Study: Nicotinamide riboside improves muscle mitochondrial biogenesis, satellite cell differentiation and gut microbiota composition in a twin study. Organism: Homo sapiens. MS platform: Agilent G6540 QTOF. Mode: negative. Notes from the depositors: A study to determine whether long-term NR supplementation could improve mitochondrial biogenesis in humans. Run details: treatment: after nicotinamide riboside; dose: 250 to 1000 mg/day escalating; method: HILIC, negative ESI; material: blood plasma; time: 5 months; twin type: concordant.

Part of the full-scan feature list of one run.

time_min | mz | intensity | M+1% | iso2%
5.76 | 482.998 | 1.2e3 | - | -
5.77 | 438.999 | 1.0e3 | - | -
5.77 | 374.994 | 9.7e2 | - | -
5.77 | 416.997 | 9.6e2 | - | -
5.77 | 432.995 | 9.5e2 | - | -
5.77 | 669.001 | 8.6e2 | - | -
5.77 | 362.990 | 8.3e2 | - | -
5.78 | 368.988 | 9.9e2 | - | -
5.78 | 608.993 | 8.6e2 | - | -
5.79 | 440.999 | 1.2e3 | - | -
5.79 | 455.003 | 1.1e3 | - | -
5.79 | 450.996 | 1.0e3 | - | -
5.79 | 420.997 | 9.6e2 | - | -
5.79 | 694.997 | 8.9e2 | - | -
5.79 | 404.994 | 8.9e2 | - | -
5.79 | 366.992 | 8.7e2 | - | -
5.79 | 759.007 | 8.7e2 | - | -
5.79 | 582.999 | 8.5e2 | - | -
5.80 | 424.989 | 1.2e3 | - | -
5.80 | 386.991 | 9.2e2 | - | -
5.80 | 533.000 | 9.1e2 | - | -
5.80 | 563.001 | 9.0e2 | - | -
5.80 | 422.999 | 9.0e2 | - | -
5.80 | 354.993 | 8.7e2 | - | -
5.80 | 599.004 | 8.5e2 | - | -
5.81 | 498.998 | 1.0e3 | - | -
5.81 | 569.002 | 9.2e2 | - | -
5.81 | 570.995 | 9.1e2 | - | -
5.81 | 378.996 | 8.8e2 | - | -
5.81 | 518.993 | 8.7e2 | - | -
5.81 | 506.998 | 8.6e2 | - | -
5.81 | 428.996 | 8.6e2 | - | -
5.81 | 662.994 | 8.4e2 | - | -
5.81 | 467.000 | 8.3e2 | - | -
5.82 | 576.993 | 9.2e2 | - | -
5.82 | 748.998 | 8.3e2 | - | -
5.83 | 490.994 | 1.0e3 | - | -
5.83 | 539.003 | 9.0e2 | - | -
5.83 | 655.001 | 8.7e2 | - | -
5.84 | 394.987 | 1.0e3 | - | -
5.84 | 400.995 | 1.0e3 | - | -
5.84 | 492.998 | 8.5e2 | - | -
5.86 | 334.995 | 9.3e2 | - | -
5.86 | 833.005 | 8.3e2 | - | -
5.87 | 430.994 | 8.3e2 | - | -
5.88 | 370.995 | 9.1e2 | - | -
5.88 | 418.995 | 9.1e2 | - | -
5.88 | 536.996 | 8.9e2 | - | -
5.88 | 572.992 | 8.4e2 | - | -
5.89 | 434.995 | 1.0e3 | - | -
5.89 | 464.993 | 8.6e2 | - | -
5.89 | 690.999 | 8.3e2 | - | -
5.90 | 456.996 | 9.9e2 | - | -
5.90 | 562.993 | 9.8e2 | - | -
5.90 | 360.992 | 9.0e2 | - | -
5.90 | 753.007 | 8.7e2 | - | -
5.90 | 526.992 | 8.5e2 | - | -
5.90 | 424.996 | 8.3e2 | - | -
5.91 | 518.990 | 8.4e2 | - | -
5.91 | 394.991 | 8.3e2 | - | -
5.92 | 326.991 | 1.3e3 | - | -
5.92 | 701.005 | 8.5e2 | - | -
5.93 | 318.987 | 1.1e3 | - | -
5.93 | 488.997 | 1.0e3 | - | -
5.93 | 322.992 | 9.4e2 | - | -
5.93 | 238.995 | 8.3e2 | - | -
5.94 | 186.039 | 1.3e3 | - | -
5.94 | 135.030 | 1.2e3 | - | -
5.94 | 314.991 | 1.2e3 | - | -
5.94 | 384.992 | 1.1e3 | - | -
5.94 | 454.996 | 8.9e2 | - | -
5.94 | 340.997 | 8.7e2 | - | -
5.94 | 320.997 | 8.5e2 | - | -
5.94 | 597.001 | 8.3e2 | - | -
5.95 | 226.992 | 1.0e3 | - | -
5.95 | 336.989 | 9.5e2 | - | -
5.95 | 564.998 | 9.3e2 | - | -
5.95 | 426.990 | 8.5e2 | - | -
5.96 | 368.995 | 9.5e2 | - | -
5.96 | 518.997 | 8.5e2 | - | -
5.97 | 634.991 | 8.6e2 | - | -
5.97 | 180.989 | 8.5e2 | - | -
5.98 | 737.005 | 8.4e2 | - | -
5.99 | 338.990 | 1.2e3 | - | -
5.99 | 565.003 | 1.1e3 | - | -
5.99 | 560.993 | 9.7e2 | - | -
5.99 | 440.993 | 8.8e2 | - | -
6.00 | 442.996 | 9.8e2 | - | -
6.00 | 556.999 | 9.1e2 | - | -
6.00 | 877.010 | 8.3e2 | - | -
6.01 | 474.995 | 8.7e2 | - | -
6.01 | 508.996 | 8.4e2 | - | -
6.02 | 371.000 | 9.8e2 | - | -
6.03 | 456.996 | 1.1e3 | - | -
6.03 | 551.001 | 8.7e2 | - | -
6.03 | 578.997 | 8.6e2 | - | -
6.03 | 368.989 | 8.5e2 | - | -
6.03 | 736.991 | 8.3e2 | - | -
6.04 | 341.002 | 9.7e2 | - | -
6.04 | 480.998 | 8.8e2 | - | -
6.04 | 378.998 | 8.6e2 | - | -
6.05 | 450.991 | 1.0e3 | - | -
6.05 | 644.992 | 9.1e2 | - | -
6.05 | 334.991 | 8.5e2 | - | -
6.05 | 542.995 | 8.5e2 | - | -
6.05 | 827.006 | 8.4e2 | - | -
6.05 | 436.991 | 8.3e2 | - | -
6.06 | 679.003 | 1.0e3 | - | -
6.06 | 699.000 | 8.8e2 | - | -
6.06 | 262.994 | 8.6e2 | - | -
6.06 | 518.991 | 8.4e2 | - | -
6.06 | 492.992 | 8.3e2 | - | -
6.07 | 573.002 | 1.0e3 | - | -
6.07 | 482.992 | 1.0e3 | - | -
6.07 | 704.994 | 9.2e2 | - | -
6.07 | 536.999 | 9.1e2 | - | -
6.07 | 651.011 | 8.8e2 | - | -
6.08 | 566.998 | 9.4e2 | - | -
6.08 | 554.997 | 9.0e2 | - | -
6.08 | 394.993 | 8.9e2 | - | -
6.08 | 344.990 | 8.4e2 | - | -
6.09 | 562.999 | 9.9e2 | - | -
6.09 | 581.003 | 8.7e2 | - | -
6.10 | 422.991 | 1.0e3 | - | -
6.10 | 544.993 | 9.8e2 | - | -
6.10 | 360.992 | 9.0e2 | - | -
6.12 | 434.992 | 9.1e2 | - | -
6.12 | 348.995 | 8.5e2 | - | -
6.13 | 468.992 | 1.0e3 | - | -
6.13 | 454.995 | 9.7e2 | - | -
6.14 | 298.993 | 8.5e2 | - | -
6.14 | 404.995 | 8.3e2 | - | -
6.15 | 560.999 | 1.0e3 | - | -
6.15 | 386.990 | 1.0e3 | - | -
6.15 | 504.995 | 8.8e2 | - | -
6.15 | 248.960 | 8.6e2 | - | -
6.15 | 692.997 | 8.4e2 | - | -
6.16 | 306.998 | 9.5e2 | - | -
6.16 | 494.995 | 8.8e2 | - | -
6.17 | 534.994 | 8.4e2 | - | -
6.18 | 274.994 | 9.0e2 | - | -
6.18 | 749.000 | 8.8e2 | - | -
6.19 | 376.989 | 1.1e3 | - | -
6.20 | 458.990 | 1.1e3 | - | -
6.20 | 466.997 | 9.3e2 | - | -
6.20 | 564.996 | 8.6e2 | - | -
6.20 | 506.995 | 8.5e2 | - | -
6.22 | 338.995 | 9.6e2 | - | -
6.22 | 306.995 | 9.5e2 | - | -
6.22 | 508.989 | 9.1e2 | - | -
6.22 | 734.999 | 8.8e2 | - | -
6.22 | 664.992 | 8.6e2 | - | -
6.22 | 424.996 | 8.4e2 | - | -
6.22 | 545.002 | 8.4e2 | - | -
6.24 | 647.003 | 8.7e2 | - | -
6.24 | 623.000 | 8.5e2 | - | -
6.25 | 281.036 | 9.3e2 | - | -
6.25 | 631.003 | 9.3e2 | - | -
6.25 | 446.998 | 8.7e2 | - | -
6.25 | 130.993 | 8.4e2 | - | -
6.25 | 652.997 | 8.3e2 | - | -
6.25 | 552.996 | 8.3e2 | - | -
6.26 | 368.989 | 1.3e3 | - | -
6.26 | 244.989 | 1.1e3 | - | -
6.26 | 389.000 | 1.1e3 | - | -
6.26 | 488.992 | 1.0e3 | - | -
6.26 | 663.007 | 1.0e3 | - | -
6.26 | 581.003 | 1.0e3 | - | -
6.26 | 613.002 | 1.0e3 | - | -
6.26 | 484.994 | 9.6e2 | - | -
6.26 | 384.995 | 9.1e2 | - | -
6.26 | 637.005 | 8.7e2 | - | -
6.26 | 430.992 | 8.6e2 | - | -
6.27 | 344.986 | 1.2e3 | - | -
6.27 | 500.996 | 1.1e3 | - | -
6.27 | 340.997 | 9.8e2 | - | -
6.27 | 436.998 | 9.8e2 | - | -
6.27 | 614.999 | 9.0e2 | - | -
6.27 | 410.993 | 9.0e2 | - | -
6.27 | 346.994 | 8.3e2 | - | -
6.27 | 333.001 | 8.3e2 | - | -
6.28 | 548.999 | 1.1e3 | - | -
6.28 | 324.993 | 1.1e3 | - | -
6.28 | 470.993 | 8.7e2 | - | -
6.28 | 530.999 | 8.6e2 | - | -
6.28 | 645.003 | 8.5e2 | - | -
6.28 | 170.990 | 8.5e2 | - | -
6.28 | 565.003 | 8.3e2 | - | -
6.29 | 356.996 | 1.2e3 | - | -
6.29 | 370.996 | 1.1e3 | - | -
6.29 | 280.986 | 1.0e3 | - | -
6.29 | 599.001 | 1.0e3 | - | -
6.29 | 697.003 | 9.7e2 | - | -
6.29 | 406.995 | 9.2e2 | - | -
6.29 | 782.999 | 8.7e2 | - | -
6.29 | 544.994 | 8.5e2 | - | -
6.29 | 738.998 | 8.5e2 | - | -
6.29 | 469.000 | 8.5e2 | - | -
6.29 | 572.993 | 8.3e2 | - | -
6.29 | 402.995 | 8.3e2 | - | -
